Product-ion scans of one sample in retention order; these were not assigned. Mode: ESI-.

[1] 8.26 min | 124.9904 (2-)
#1 79.9563 | 52
#2 94.9798 | 29
#3 106.9799 | 8
#4 124.9906 | 100

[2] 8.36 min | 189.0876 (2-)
#1 74.0237 | 4
#2 88.0394 | 17
#3 101.0710 | 12
#4 145.0612 | 100
#5 189.0888 | 20

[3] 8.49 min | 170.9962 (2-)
#1 59.0127 | 4
#2 96.9591 | 53
#3 111.0188 | 2
#4 127.0757 | 21
#5 170.9964 | 100

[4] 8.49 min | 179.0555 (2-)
#1 59.0127 | 5
#2 71.0127 | 5
#3 73.0285 | 11
#4 75.0077 | 14
#5 76.6806 | 1
#6 80.1273 | 1
#7 87.0079 | 2
#8 87.7120 | 1
#9 89.0234 | 23
#10 99.0439 | 2
#11 101.0234 | 1
#12 118.5291 | 1
#13 133.0500 | 3
#14 133.7223 | 1
#15 143.0341 | 2
#16 155.9746 | 2
#17 161.0451 | 13
#18 179.0557 | 100

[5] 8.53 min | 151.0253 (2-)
#1 108.0194 | 28
#2 126.0302 | 2
#3 151.0256 | 100

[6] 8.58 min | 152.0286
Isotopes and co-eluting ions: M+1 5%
#1 108.0194 | 8
#2 108.0444 | 1
#3 109.0161 | 3
#4 109.0230 | 19
#5 127.0333 | 2
#6 152.0296 | 100

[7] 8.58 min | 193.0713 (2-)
#1 57.0333 | 3
#2 59.0128 | 16
#3 71.0127 | 3
#4 73.0283 | 3
#5 75.0076 | 4
#6 85.0284 | 14
#7 131.0341 | 16
#8 175.0609 | 52
#9 193.0716 | 100

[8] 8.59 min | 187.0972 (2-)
#1 87.0075 | 4
#2 125.0964 | 90
#3 187.0972 | 100

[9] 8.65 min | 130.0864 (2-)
#1 61.1328 | 1
#2 76.3686 | 1
#3 79.6975 | 1
#4 79.8002 | 1
#5 79.8059 | 1
#6 79.9442 | 1
#7 79.9494 | 1
#8 79.9957 | 1
#9 83.3766 | 1
#10 83.3911 | 1
#11 83.4689 | 1
#12 91.5008 | 1
#13 91.6075 | 1
#14 96.2209 | 1
#15 110.1801 | 1
#16 111.8149 | 1
#17 130.0866 | 100
#18 140.1094 | 1

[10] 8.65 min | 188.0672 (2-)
#1 58.0288 | 14
#2 103.0504 | 17
#3 126.0997 | 9
#4 145.0612 | 100

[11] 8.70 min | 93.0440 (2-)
#1 54.1284 | 16
#2 56.2779 | 15
#3 56.8576 | 15
#4 59.9841 | 29
#5 65.0384 | 17
#6 65.2427 | 14
#7 67.6456 | 15
#8 71.0123 | 63
#9 73.0101 | 20
#10 73.6269 | 15
#11 73.6672 | 15
#12 74.9894 | 35
#13 76.7609 | 20
#14 76.9862 | 100
#15 83.9266 | 15
#16 86.3650 | 17
#17 94.9968 | 70
#18 107.8792 | 19

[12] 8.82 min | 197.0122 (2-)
#1 80.9642 | 100
#2 197.0123 | 54

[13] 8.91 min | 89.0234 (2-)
#1 59.0128 | 1
#2 64.4186 | 1
#3 70.4247 | 1
#4 70.5404 | 1
#5 71.0128 | 3
#6 73.5347 | 1
#7 73.6002 | 1
#8 74.7408 | 1
#9 76.6567 | 1
#10 76.7686 | 1
#11 77.9482 | 1
#12 83.8434 | 1
#13 83.9396 | 1
#14 87.0079 | 1
#15 89.0234 | 100
#16 96.2288 | 1
#17 101.3538 | 1
#18 106.7470 | 1

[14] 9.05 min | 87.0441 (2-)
#1 64.4176 | 2
#2 76.1965 | 2
#3 76.2335 | 2
#4 77.8459 | 2
#5 77.9458 | 2
#6 82.8685 | 2
#7 87.0442 | 100
#8 103.9437 | 2

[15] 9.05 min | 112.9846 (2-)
#1 68.9947 | 100
#2 112.9850 | 6

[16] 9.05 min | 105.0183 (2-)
#1 54.1264 | 2
#2 59.0128 | 12
#3 72.9921 | 37
#4 75.0078 | 25
#5 76.4326 | 2
#6 76.5003 | 2
#7 86.3634 | 2
#8 96.2227 | 2
#9 105.0184 | 100
#10 107.8810 | 2

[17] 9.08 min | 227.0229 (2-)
#1 79.9563 | 7
#2 80.9642 | 65
#3 85.0282 | 3
#4 115.0392 | 8
#5 127.0392 | 6
#6 145.0500 | 4
#7 152.9853 | 3
#8 209.0127 | 5
#9 227.0233 | 100

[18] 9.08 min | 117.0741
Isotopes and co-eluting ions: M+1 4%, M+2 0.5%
#1 58.9368 | 1
#2 71.0490 | 3
#3 84.1087 | 2
#4 107.8846 | 2
#5 117.0743 | 100

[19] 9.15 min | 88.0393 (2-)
#1 54.1275 | 4
#2 59.0126 | 16
#3 67.6195 | 4
#4 67.7424 | 4
#5 70.5954 | 4
#6 73.4340 | 4
#7 73.4935 | 4
#8 73.5200 | 3
#9 76.7216 | 6
#10 76.7502 | 4
#11 76.8368 | 4
#12 77.9435 | 4
#13 83.9635 | 4
#14 83.9762 | 4
#15 88.0393 | 100
#16 92.1506 | 4
#17 101.4908 | 4
#18 107.8784 | 5

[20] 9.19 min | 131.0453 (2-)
#1 58.9350 | 5
#2 85.0643 | 15
#3 88.0394 | 100

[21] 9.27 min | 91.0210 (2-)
#1 59.0128 | 7
#2 59.9662 | 10
#3 74.9897 | 100
#4 75.9610 | 4
#5 91.0212 | 17
#6 93.0004 | 74

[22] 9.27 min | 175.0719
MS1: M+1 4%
#1 74.0236 | 25
#2 87.0550 | 9
#3 88.0394 | 55
#4 131.0453 | 70
#5 145.0612 | 100
#6 175.0729 | 39

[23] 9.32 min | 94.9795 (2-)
#1 76.9690 | 100
#2 94.9797 | 43

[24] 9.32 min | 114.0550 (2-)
#1 52.0923 | 1
#2 60.4933 | 1
#3 66.0336 | 2
#4 70.0679 | 1
#5 77.8432 | 1
#6 82.7551 | 1
#7 83.4797 | 1
#8 86.9200 | 1
#9 95.9104 | 1
#10 96.2274 | 2
#11 100.9932 | 1
#12 114.0551 | 100
#13 117.7013 | 1
#14 121.7916 | 1

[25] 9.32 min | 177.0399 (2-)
#1 59.0126 | 4
#2 85.0285 | 9
#3 87.0077 | 100
#4 129.0182 | 19
#5 177.0400 | 17

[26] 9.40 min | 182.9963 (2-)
#1 79.9562 | 10
#2 80.9642 | 59
#3 101.0235 | 16
#4 152.9857 | 21
#5 182.9966 | 100

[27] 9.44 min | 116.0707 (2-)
#1 54.1259 | 1
#2 72.7070 | 1
#3 75.9582 | 1
#4 76.0449 | 1
#5 76.1129 | 1
#6 79.2852 | 1
#7 79.3098 | 1
#8 79.4637 | 1
#9 79.4913 | 1
#10 79.4966 | 1
#11 82.9450 | 1
#12 82.9540 | 1
#13 83.1187 | 1
#14 83.1244 | 1
#15 87.1146 | 1
#16 90.3646 | 1
#17 116.0708 | 100
#18 133.9750 | 1

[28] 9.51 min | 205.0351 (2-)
#1 72.9921 | 17
#2 74.0238 | 16
#3 75.0077 | 8
#4 81.0336 | 14
#5 85.0284 | 4
#6 87.0555 | 7
#7 99.0078 | 15
#8 104.0345 | 7
#9 113.0236 | 7
#10 117.0181 | 5
#11 125.0236 | 85
#12 131.0453 | 81
#13 143.0339 | 12
#14 143.0456 | 5
#15 161.0565 | 65
#16 169.0137 | 4
#17 175.0721 | 5
#18 205.0352 | 100

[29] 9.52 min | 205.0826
#1 72.9920 | 24
#2 74.0237 | 26
#3 75.0078 | 9
#4 81.0335 | 22
#5 87.0555 | 14
#6 99.0078 | 17
#7 104.0343 | 8
#8 113.0237 | 10
#9 117.0181 | 5
#10 125.0236 | 100
#11 131.0454 | 97
#12 143.0340 | 17
#13 143.0455 | 6
#14 161.0565 | 92
#15 175.0721 | 7
#16 205.0828 | 68

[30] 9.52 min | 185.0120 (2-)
#1 79.9563 | 19
#2 80.9640 | 4
#3 82.9598 | 3
#4 94.9795 | 2
#5 106.9799 | 22
#6 124.9900 | 3
#7 136.9909 | 6
#8 185.0122 | 100

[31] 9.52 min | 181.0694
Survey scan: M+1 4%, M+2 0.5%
#1 59.0125 | 2
#2 72.0081 | 7
#3 93.0332 | 5
#4 94.0368 | 7
#5 119.0490 | 4
#6 120.0527 | 15
#7 137.0599 | 3
#8 155.8903 | 2
#9 164.0428 | 44
#10 181.0703 | 100

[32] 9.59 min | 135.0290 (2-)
#1 59.0126 | 6
#2 71.0128 | 5
#3 72.9922 | 10
#4 75.0078 | 100
#5 117.0180 | 12
#6 135.0290 | 88

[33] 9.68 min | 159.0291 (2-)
#1 57.0335 | 8
#2 69.0335 | 4
#3 72.9921 | 6
#4 85.0285 | 100
#5 97.0285 | 21

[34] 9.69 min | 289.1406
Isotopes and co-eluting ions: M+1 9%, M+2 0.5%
#1 60.9921 | 100
#2 168.0662 | 26

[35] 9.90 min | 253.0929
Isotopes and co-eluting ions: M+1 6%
#1 59.0128 | 56
#2 71.0128 | 32
#3 73.0283 | 5
#4 85.0283 | 9
#5 89.0234 | 41
#6 91.0393 | 8
#7 101.0234 | 38
#8 113.0235 | 17
#9 119.0341 | 27
#10 143.0342 | 8
#11 161.0449 | 7
#12 179.0555 | 12
#13 253.0933 | 100

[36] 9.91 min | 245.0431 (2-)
#1 78.9580 | 60
#2 96.9686 | 4
#3 129.1025 | 3
#4 130.0865 | 3
#5 152.9952 | 36
#6 171.0061 | 11
#7 201.1243 | 4
#8 245.0434 | 100

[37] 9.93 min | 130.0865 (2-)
#1 70.7868 | 2
#2 73.6888 | 2
#3 73.8835 | 2
#4 76.9172 | 2
#5 76.9431 | 2
#6 76.9552 | 2
#7 76.9942 | 2
#8 80.3818 | 2
#9 80.4363 | 2
#10 84.0804 | 2
#11 84.0899 | 2
#12 88.2787 | 2
#13 107.8791 | 2
#14 130.0865 | 100
#15 132.8920 | 2
#16 133.1680 | 2
#17 134.0337 | 2
#18 134.0451 | 2

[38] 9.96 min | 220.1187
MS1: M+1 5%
#1 60.9920 | 100
#2 99.0441 | 23
#3 158.1182 | 13

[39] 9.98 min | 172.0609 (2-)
#1 126.0545 | 3
#2 128.0708 | 56
#3 172.0611 | 100

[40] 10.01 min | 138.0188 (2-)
#1 66.0338 | 7
#2 94.0289 | 100
#3 138.0188 | 30

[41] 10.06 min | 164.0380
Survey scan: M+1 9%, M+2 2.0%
#1 57.0179 | 3
#2 58.9328 | 3
#3 60.9739 | 6
#4 63.9614 | 42
#5 72.0078 | 19
#6 76.9693 | 39
#7 77.9365 | 5
#8 79.9563 | 56
#9 80.9638 | 4
#10 100.0396 | 76
#11 107.8739 | 4
#12 147.0445 | 26
#13 149.0142 | 5
#14 164.0382 | 100

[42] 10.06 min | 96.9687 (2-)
#1 60.9921 | 57
#2 64.0865 | 7
#3 70.2927 | 7
#4 70.6640 | 7
#5 70.6907 | 7
#6 76.6220 | 8
#7 76.8657 | 9
#8 76.9686 | 30
#9 77.9428 | 7
#10 78.9580 | 47
#11 78.9657 | 100
#12 86.3615 | 7
#13 94.9792 | 8
#14 96.9690 | 9
#15 107.8772 | 10

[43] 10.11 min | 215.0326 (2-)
#1 58.9312 | 9
#2 59.0128 | 80
#3 71.0128 | 65
#4 75.9248 | 7
#5 76.0047 | 9
#6 79.5116 | 7
#7 79.5160 | 7
#8 83.1596 | 8
#9 85.0279 | 8
#10 89.0234 | 100
#11 91.2776 | 8
#12 96.2177 | 10
#13 101.0231 | 10
#14 113.0232 | 13
#15 161.0444 | 9
#16 177.0399 | 8
#17 179.0557 | 85
#18 215.0317 | 63

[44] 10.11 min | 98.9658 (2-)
#1 60.9920 | 100
#2 70.3367 | 18
#3 70.4126 | 17
#4 70.4343 | 17
#5 73.4143 | 20
#6 73.4453 | 17
#7 73.4642 | 21
#8 76.5998 | 17
#9 76.6399 | 17
#10 76.6689 | 28
#11 76.7446 | 29
#12 77.9400 | 29
#13 78.9643 | 23
#14 80.0838 | 20
#15 80.1406 | 22
#16 83.8028 | 20
#17 87.7408 | 20
#18 107.8763 | 17

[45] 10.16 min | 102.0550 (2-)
#1 54.1286 | 2
#2 70.5651 | 3
#3 73.5277 | 3
#4 73.5764 | 2
#5 73.5942 | 3
#6 74.0831 | 2
#7 76.6707 | 2
#8 76.8096 | 2
#9 76.8144 | 2
#10 76.8202 | 2
#11 80.2652 | 2
#12 83.8952 | 2
#13 83.9002 | 2
#14 83.9833 | 3
#15 87.8410 | 2
#16 96.2269 | 3
#17 102.0551 | 100
#18 107.8811 | 3

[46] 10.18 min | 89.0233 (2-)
#1 50.2986 | 1
#2 59.0125 | 4
#3 70.2993 | 1
#4 71.0125 | 4
#5 72.9987 | 1
#6 76.4095 | 1
#7 77.9405 | 1
#8 79.8414 | 1
#9 83.5097 | 1
#10 83.5148 | 1
#11 87.0073 | 2
#12 87.4425 | 1
#13 89.0234 | 100
#14 96.4063 | 1
#15 107.8757 | 1

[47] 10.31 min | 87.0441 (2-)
#1 54.1283 | 3
#2 58.1805 | 2
#3 67.6287 | 2
#4 70.5277 | 3
#5 76.0119 | 4
#6 76.0896 | 3
#7 79.5085 | 4
#8 83.0991 | 3
#9 83.1046 | 4
#10 83.2823 | 3
#11 83.3496 | 3
#12 87.0441 | 100
#13 91.2990 | 3
#14 96.2303 | 3

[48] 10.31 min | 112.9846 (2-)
#1 68.9947 | 100
#2 112.9846 | 6

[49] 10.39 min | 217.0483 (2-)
#1 62.0141 | 10
#2 71.0121 | 12
#3 71.3995 | 9
#4 73.1177 | 9
#5 79.5892 | 12
#6 86.3607 | 13
#7 96.2235 | 18
#8 106.0669 | 10
#9 107.8773 | 15
#10 111.4574 | 9
#11 111.4662 | 10
#12 120.8023 | 10
#13 124.7333 | 9
#14 148.0498 | 12
#15 181.0716 | 100
#16 184.4796 | 14
#17 199.0596 | 15
#18 217.0484 | 34

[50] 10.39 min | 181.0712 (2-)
#1 58.9358 | 1
#2 59.0128 | 25
#3 71.0128 | 31
#4 73.0285 | 8
#5 77.9423 | 1
#6 85.0279 | 5
#7 89.0234 | 18
#8 101.0235 | 29
#9 113.0229 | 4
#10 115.0391 | 1
#11 119.0335 | 5
#12 131.0336 | 2
#13 163.0605 | 8
#14 181.0715 | 100

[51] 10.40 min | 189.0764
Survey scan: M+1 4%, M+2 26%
#1 58.9380 | 1
#2 77.9453 | 1
#3 95.0490 | 1
#4 97.0647 | 2
#5 99.0803 | 1
#6 107.8822 | 1
#7 109.0647 | 1
#8 125.0603 | 1
#9 127.0757 | 18
#10 143.0707 | 9
#11 156.0132 | 1
#12 157.0134 | 1
#13 171.0653 | 1
#14 189.0765 | 100

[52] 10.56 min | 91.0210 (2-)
#1 59.0129 | 5
#2 59.9662 | 10
#3 74.9897 | 100
#4 75.9612 | 5
#5 91.0211 | 19
#6 93.0004 | 68

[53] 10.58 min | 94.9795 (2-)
#1 76.9690 | 100
#2 94.9796 | 41

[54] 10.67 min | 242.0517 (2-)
#1 61.9873 | 100

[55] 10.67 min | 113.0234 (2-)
#1 68.9947 | 100
#2 85.0284 | 21

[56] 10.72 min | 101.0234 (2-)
#1 55.0177 | 53
#2 56.9947 | 100
#3 60.9920 | 45
#4 72.9913 | 12
#5 73.0284 | 16
#6 76.1060 | 15
#7 76.1671 | 11
#8 77.9420 | 13
#9 83.1762 | 11
#10 83.1816 | 13
#11 83.2137 | 11
#12 83.2408 | 12
#13 83.2460 | 11
#14 86.3597 | 12
#15 91.2924 | 13
#16 91.3293 | 12
#17 96.2252 | 11
#18 101.0232 | 12

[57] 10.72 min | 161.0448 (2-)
#1 57.0332 | 8
#2 59.0128 | 18
#3 71.0128 | 100
#4 73.0284 | 14
#5 83.0125 | 7
#6 85.0285 | 56
#7 87.0077 | 19
#8 89.0234 | 39
#9 95.0129 | 32
#10 101.0230 | 9
#11 113.0235 | 78
#12 131.0446 | 10
#13 161.0448 | 28

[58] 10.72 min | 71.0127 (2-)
#1 54.1259 | 4
#2 64.4118 | 4
#3 71.0128 | 100
#4 72.8276 | 4
#5 72.8625 | 4
#6 76.0598 | 5
#7 76.0644 | 6
#8 76.2212 | 5
#9 76.2356 | 5
#10 79.3665 | 5
#11 79.6322 | 5
#12 83.0503 | 4
#13 83.1200 | 5
#14 83.1252 | 5
#15 83.2959 | 6
#16 83.3391 | 5
#17 83.6074 | 4
#18 87.0464 | 5

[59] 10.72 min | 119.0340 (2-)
#1 55.1533 | 9
#2 59.0127 | 100
#3 70.5043 | 9
#4 70.6942 | 10
#5 71.0123 | 41
#6 73.5370 | 10
#7 73.5416 | 9
#8 76.6020 | 11
#9 76.7539 | 10
#10 76.7698 | 14
#11 76.7747 | 9
#12 80.2206 | 9
#13 80.2258 | 10
#14 83.7180 | 9
#15 83.9093 | 9
#16 83.9152 | 10
#17 86.3601 | 11
#18 133.7318 | 18

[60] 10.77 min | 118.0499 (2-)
#1 72.0080 | 62
#2 74.0237 | 100
#3 118.0499 | 39

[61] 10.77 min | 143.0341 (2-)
#1 71.0127 | 88
#2 72.7319 | 14
#3 72.7569 | 13
#4 73.7581 | 16
#5 76.1763 | 17
#6 77.9426 | 18
#7 79.3623 | 15
#8 79.3848 | 19
#9 79.3895 | 17
#10 83.0367 | 15
#11 83.1334 | 15
#12 83.2377 | 17
#13 85.0285 | 100
#14 87.0076 | 68
#15 91.3652 | 15
#16 101.0231 | 16
#17 131.5489 | 16
#18 143.0340 | 57

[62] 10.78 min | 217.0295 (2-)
#1 59.0127 | 39
#2 67.5422 | 37
#3 70.3848 | 35
#4 70.6986 | 33
#5 76.6361 | 38
#6 77.9447 | 35
#7 80.1027 | 32
#8 83.7901 | 44
#9 96.2265 | 41
#10 96.4770 | 35
#11 96.4913 | 33
#12 125.0706 | 47
#13 133.7507 | 36
#14 133.7606 | 41
#15 143.0817 | 53
#16 156.0084 | 58
#17 156.0219 | 35
#18 217.0315 | 100

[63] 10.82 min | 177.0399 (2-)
#1 57.0331 | 5
#2 69.0336 | 9
#3 72.9921 | 64
#4 85.0285 | 100
#5 87.0442 | 6
#6 97.0285 | 42
#7 99.0078 | 15
#8 115.0385 | 5
#9 117.0179 | 6
#10 129.0186 | 48
#11 147.0292 | 10
#12 159.0293 | 66
#13 177.0402 | 15

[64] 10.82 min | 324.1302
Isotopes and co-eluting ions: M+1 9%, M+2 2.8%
#1 59.0128 | 7
#2 71.0128 | 4
#3 89.0234 | 8
#4 144.0659 | 100
#5 179.0558 | 11
#6 324.1328 | 4

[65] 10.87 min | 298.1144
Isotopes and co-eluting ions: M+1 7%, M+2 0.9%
#1 72.0081 | 6
#2 74.0237 | 11
#3 118.0501 | 100

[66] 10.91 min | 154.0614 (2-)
#1 67.0291 | 4
#2 72.0080 | 4
#3 80.0369 | 4
#4 81.0447 | 4
#5 93.0448 | 28
#6 108.0558 | 4
#7 109.0398 | 2
#8 110.0714 | 7
#9 136.0508 | 4
#10 137.0349 | 23
#11 154.0616 | 100

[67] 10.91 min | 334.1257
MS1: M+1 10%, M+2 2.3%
#1 93.0449 | 10
#2 154.0616 | 100

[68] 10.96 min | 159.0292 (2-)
#1 57.0334 | 9
#2 69.0336 | 7
#3 72.9921 | 10
#4 85.0285 | 100
#5 97.0285 | 42

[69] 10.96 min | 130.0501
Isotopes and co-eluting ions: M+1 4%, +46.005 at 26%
#1 58.9346 | 3
#2 68.0495 | 3
#3 71.0128 | 4
#4 77.9419 | 3
#5 84.0439 | 2
#6 91.0857 | 2
#7 128.0346 | 35
#8 130.0502 | 100

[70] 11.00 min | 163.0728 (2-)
#1 71.0441 | 1
#2 72.0331 | 3
#3 75.0119 | 4
#4 86.0444 | 4
#5 87.0524 | 3
#6 100.0557 | 23
#7 116.0637 | 3
#8 118.0793 | 7
#9 145.0491 | 17
#10 145.0622 | 5
#11 163.0730 | 100

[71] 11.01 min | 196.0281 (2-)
#1 79.9563 | 80
#2 80.9637 | 6
#3 106.9794 | 5
#4 108.9954 | 11
#5 110.0239 | 10
#6 124.0065 | 81
#7 152.0381 | 21
#8 196.0284 | 100

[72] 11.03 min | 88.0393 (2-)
#1 54.1241 | 1
#2 69.7680 | 1
#3 70.6903 | 1
#4 72.6664 | 1
#5 76.2181 | 1
#6 79.6822 | 1
#7 83.2331 | 1
#8 83.2488 | 1
#9 83.2995 | 1
#10 83.3443 | 1
#11 83.3491 | 1
#12 84.0048 | 1
#13 86.3568 | 1
#14 88.0394 | 100
#15 107.8725 | 1

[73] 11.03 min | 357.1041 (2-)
#1 72.9920 | 12
#2 85.0279 | 10
#3 97.0278 | 6
#4 129.0179 | 7
#5 159.0292 | 25
#6 177.0402 | 100
#7 357.1011 | 17

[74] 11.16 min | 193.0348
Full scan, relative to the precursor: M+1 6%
#1 59.0128 | 86
#2 71.0128 | 48
#3 72.9921 | 100
#4 73.0284 | 30
#5 75.0074 | 4
#6 84.0543 | 4
#7 85.0285 | 44
#8 89.0234 | 26
#9 101.0235 | 38
#10 103.0028 | 31
#11 113.0236 | 96
#12 131.0343 | 25
#13 134.0636 | 6
#14 157.0137 | 4
#15 163.0244 | 10
#16 193.0351 | 49

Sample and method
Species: Homo sapiens
Acquired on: Thermo Q Exactive HF hybrid Orbitrap
Sample: clinical group: not peanut allergic (tolerant); material: feces; time: infancy; allergic infant: Tolerant infant; chromatography: HILIC; SeQuant ZIC-pHILIC (150 x 2.1 mm,5um)
Data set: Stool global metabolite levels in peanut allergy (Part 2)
